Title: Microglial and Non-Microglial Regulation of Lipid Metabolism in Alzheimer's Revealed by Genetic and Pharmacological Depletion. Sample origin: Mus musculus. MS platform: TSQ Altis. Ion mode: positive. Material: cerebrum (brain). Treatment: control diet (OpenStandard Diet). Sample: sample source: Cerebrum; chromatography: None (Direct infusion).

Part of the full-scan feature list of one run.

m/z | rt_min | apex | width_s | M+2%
500.3 | 0.03 | 2.9e5 | 14 | -
560.5 | 0.07 | 4.3e5 | 5 | -
908.9 | 0.08 | 2.7e5 | 9 | -
998.1 | 0.12 | 1.9e5 | 8 | -
999.5 | 0.12 | 1.4e5 | 16 | -
913.9 | 0.13 | 5.5e5 | 10 | -
727.8 | 0.13 | 2.9e5 | 6 | -
686.9 | 0.13 | 2.6e5 | 5 | -
825.9 | 0.13 | 2.2e5 | 6 | -
876.2 | 0.13 | 1.8e5 | 11 | -
975.2 | 0.13 | 1.5e5 | 13 | -
896.2 | 0.13 | 1.5e5 | 10 | -
667.6 | 0.15 | 3.4e5 | 4 | -
585.9 | 0.15 | 1.9e5 | 8 | -
642.5 | 0.15 | 1.9e5 | 6 | -
942.4 | 0.15 | 1.8e5 | 8 | -
979.3 | 0.15 | 1.7e5 | 7 | -
904.3 | 0.15 | 1.7e5 | 13 | -
953.3 | 0.15 | 1.4e5 | 11 | -
899.6 | 0.17 | 3.3e5 | 9 | -
929.9 | 0.17 | 2.6e5 | 5 | -
827.3 | 0.17 | 2.4e5 | 10 | -
875.4 | 0.17 | 1.8e5 | 10 | -
998.9 | 0.17 | 1.8e5 | 11 | -
996.4 | 0.17 | 1.7e5 | 9 | -
950.9 | 0.17 | 1.6e5 | 5 | -
642.0 | 0.17 | 1.5e5 | 9 | -
954.0 | 0.17 | 1.5e5 | 7 | -
913.0 | 0.18 | 2.5e5 | 6 | -
566.6 | 0.18 | 2.5e5 | 6 | -
877.5 | 0.18 | 2.1e5 | 8 | -
876.6 | 0.18 | 1.8e5 | 11 | -
522.6 | 0.18 | 1.8e5 | 15 | -
903.1 | 0.18 | 1.7e5 | 5 | -
926.0 | 0.18 | 1.6e5 | 8 | -
936.4 | 0.18 | 1.5e5 | 3 | -
925.0 | 0.18 | 1.3e5 | 7 | -
911.3 | 0.20 | 2.1e5 | 11 | -
868.1 | 0.20 | 2.0e5 | 6 | -
885.2 | 0.20 | 1.9e5 | 12 | -
878.0 | 0.20 | 1.9e5 | 13 | -
910.4 | 0.20 | 1.6e5 | 10 | -
703.9 | 0.22 | 2.3e5 | 8 | -
634.6 | 0.22 | 2.1e5 | 9 | -
668.5 | 0.22 | 2.0e5 | 11 | -
706.3 | 0.22 | 1.8e5 | 6 | -
672.0 | 0.22 | 1.7e5 | 10 | -
712.0 | 0.22 | 1.5e5 | 10 | -
968.8 | 0.22 | 1.5e5 | 7 | -
880.2 | 0.22 | 1.4e5 | 10 | -
734.5 | 0.25 | 4.3e6 | 14 | -
559.0 | 0.25 | 3.8e5 | 6 | -
650.6 | 0.25 | 2.5e5 | 3 | -
899.6 | 0.25 | 1.5e5 | 12 | -
812.6 | 0.27 | 7.5e5 | 17 | -
770.6 | 0.27 | 3.6e5 | 11 | -
701.6 | 0.27 | 1.9e5 | 11 | -
674.4 | 0.28 | 3.9e6 | 14 | -
810.6 | 0.28 | 1.6e6 | 11 | -
689.5 | 0.28 | 4.6e5 | 9 | -
525.3 | 0.28 | 2.1e5 | 13 | -
678.5 | 0.28 | 1.8e5 | 5 | -
679.4 | 0.30 | 4.8e5 | 4 | -
621.7 | 0.30 | 2.0e5 | 7 | -
869.9 | 0.30 | 1.6e5 | 8 | -
622.6 | 0.30 | 1.5e5 | 6 | -
760.6 | 0.32 | 6.2e6 | 15 | 25
898.6 | 0.33 | 1.4e5 | 10 | -
581.1 | 0.35 | 1.4e5 | 6 | -
731.6 | 0.40 | 1.7e5 | 17 | -
559.8 | 0.68 | 1.4e5 | 4 | -
559.0 | 0.68 | 1.4e5 | 3 | -
914.5 | 0.68 | 1.3e5 | 5 | -
771.7 | 0.70 | 2.9e5 | 5 | -
569.3 | 0.70 | 1.8e5 | 4 | -
720.3 | 0.70 | 1.7e5 | 7 | -
511.2 | 0.70 | 1.6e5 | 4 | -
600.0 | 0.70 | 1.3e5 | 4 | -
814.6 | 0.72 | 3.7e5 | 4 | -
773.7 | 0.72 | 3.1e5 | 4 | -
771.4 | 0.72 | 2.8e5 | 6 | -
873.6 | 0.72 | 2.3e5 | 5 | 23
931.7 | 0.72 | 1.5e5 | 5 | -
529.7 | 0.72 | 1.5e5 | 5 | -
756.6 | 0.73 | 3.4e5 | 4 | -
832.8 | 0.73 | 3.2e5 | 7 | -
602.9 | 0.73 | 2.8e5 | 4 | -
603.6 | 0.73 | 2.2e5 | 5 | -
543.2 | 0.73 | 2.1e5 | 5 | -
660.5 | 0.73 | 1.9e5 | 7 | -
791.6 | 0.73 | 1.5e5 | 5 | -
703.8 | 0.73 | 1.4e5 | 6 | -
704.6 | 0.73 | 1.4e5 | 4 | -
755.6 | 0.73 | 1.3e5 | 5 | -
712.5 | 0.75 | 3.3e5 | 5 | -
823.6 | 0.75 | 1.9e5 | 4 | -
584.2 | 0.75 | 1.6e5 | 5 | -
585.6 | 0.75 | 1.6e5 | 7 | -
587.6 | 0.75 | 1.4e5 | 7 | -
611.2 | 0.77 | 4.6e5 | 4 | 20
953.8 | 0.77 | 1.9e5 | 8 | -
745.7 | 0.78 | 2.0e5 | 5 | -
952.5 | 0.78 | 1.6e5 | 4 | -
723.6 | 0.80 | 2.3e5 | 4 | -
650.4 | 0.80 | 2.0e5 | 7 | -
820.5 | 0.80 | 1.9e5 | 4 | -
874.4 | 0.80 | 1.5e5 | 5 | -
726.5 | 0.80 | 1.4e5 | 5 | -
676.0 | 0.82 | 3.4e5 | 4 | -
676.7 | 0.82 | 2.7e5 | 6 | -
675.2 | 0.82 | 2.3e5 | 5 | -
782.6 | 0.83 | 6.1e5 | 4 | 28
812.6 | 0.83 | 4.6e5 | 4 | -
780.7 | 0.83 | 2.8e5 | 4 | -
811.5 | 0.83 | 2.3e5 | 4 | -
553.6 | 0.83 | 2.1e5 | 8 | -
792.6 | 0.83 | 1.8e5 | 4 | -
739.9 | 0.83 | 1.7e5 | 4 | -
790.5 | 0.83 | 1.6e5 | 4 | -
898.9 | 0.83 | 1.4e5 | 4 | 19
601.4 | 0.83 | 1.3e5 | 6 | -
798.5 | 0.85 | 3.2e5 | 5 | -
771.6 | 0.85 | 2.7e5 | 6 | -
711.5 | 0.85 | 2.0e5 | 4 | -
653.5 | 0.85 | 1.7e5 | 9 | -
633.2 | 0.87 | 1.6e5 | 4 | -
746.6 | 0.89 | 2.7e5 | 4 | -
745.8 | 0.89 | 1.5e5 | 6 | -
764.6 | 0.90 | 2.1e5 | 5 | -
631.5 | 0.90 | 2.0e5 | 6 | -
814.6 | 0.90 | 1.9e5 | 6 | -
632.5 | 0.90 | 1.5e5 | 6 | -
762.4 | 0.90 | 1.3e5 | 6 | -
692.6 | 0.92 | 1.5e5 | 4 | -
740.6 | 0.95 | 1.9e6 | 4 | -
530.5 | 0.95 | 1.6e5 | 5 | -
739.6 | 0.95 | 1.4e5 | 4 | -
531.3 | 0.95 | 1.4e5 | 3 | -
864.7 | 5.02 | 4.2e5 | 253 | -
865.5 | 5.02 | 4.1e5 | 243 | -
953.4 | 5.02 | 1.8e5 | 264 | -
671.1 | 5.02 | 1.8e5 | 245 | -
662.0 | 5.02 | 1.5e5 | 250 | -
802.7 | 5.04 | 1.4e6 | 253 | -
694.5 | 5.04 | 1.2e6 | 275 | -
801.7 | 5.04 | 7.3e5 | 248 | -
775.6 | 5.04 | 6.2e5 | 263 | -
781.6 | 5.04 | 6.0e5 | 250 | -
810.6 | 5.04 | 5.5e5 | 265 | -
807.7 | 5.04 | 5.2e5 | 262 | -
603.5 | 5.04 | 4.9e5 | 258 | -
819.7 | 5.04 | 4.8e5 | 259 | -
746.6 | 5.04 | 4.7e5 | 262 | -
808.6 | 5.04 | 4.5e5 | 283 | -
759.6 | 5.04 | 4.0e5 | 257 | -
822.6 | 5.04 | 3.9e5 | 261 | -
843.7 | 5.04 | 3.8e5 | 267 | -
821.7 | 5.04 | 3.6e5 | 254 | -
899.6 | 5.04 | 3.4e5 | 251 | -
829.6 | 5.04 | 3.3e5 | 249 | -
828.7 | 5.04 | 3.2e5 | 252 | -
691.4 | 5.04 | 2.8e5 | 249 | -
653.6 | 5.04 | 2.5e5 | 245 | -
898.7 | 5.04 | 2.4e5 | 249 | -
996.6 | 5.04 | 2.4e5 | 252 | -
719.5 | 5.04 | 2.3e5 | 258 | -
625.3 | 5.04 | 2.2e5 | 259 | -
726.7 | 5.04 | 2.2e5 | 248 | -
994.2 | 5.04 | 2.0e5 | 248 | -
618.5 | 5.04 | 1.9e5 | 258 | -
639.5 | 5.04 | 1.9e5 | 262 | -
996.0 | 5.04 | 1.9e5 | 248 | -
709.8 | 5.04 | 1.8e5 | 245 | -
911.7 | 5.04 | 1.7e5 | 256 | -
655.4 | 5.04 | 1.7e5 | 274 | -
951.6 | 5.04 | 1.6e5 | 261 | -
946.5 | 5.04 | 1.6e5 | 254 | -
638.4 | 5.04 | 1.6e5 | 255 | -
909.8 | 5.04 | 1.5e5 | 253 | -
920.4 | 5.04 | 1.4e5 | 262 | -
798.5 | 5.05 | 1.3e6 | 270 | -
738.6 | 5.05 | 7.8e5 | 273 | -
785.6 | 5.05 | 4.4e5 | 265 | -
629.5 | 5.05 | 4.4e5 | 266 | -
772.8 | 5.05 | 4.0e5 | 246 | -
613.4 | 5.05 | 3.0e5 | 257 | -
927.4 | 5.05 | 2.6e5 | 4 | -
852.6 | 5.05 | 2.5e5 | 262 | -
896.8 | 5.05 | 2.2e5 | 252 | -
916.8 | 5.05 | 2.1e5 | 253 | -
893.8 | 5.05 | 2.1e5 | 244 | -
663.7 | 5.05 | 2.1e5 | 245 | -
658.5 | 5.05 | 2.1e5 | 262 | -
690.6 | 5.05 | 2.0e5 | 24 | -
614.6 | 5.05 | 2.0e5 | 245 | -
874.7 | 5.05 | 1.9e5 | 10 | -
955.7 | 5.05 | 1.7e5 | 258 | -
895.9 | 5.05 | 1.6e5 | 246 | -
934.4 | 5.05 | 1.5e5 | 255 | -
848.6 | 5.06 | 1.4e6 | 254 | -
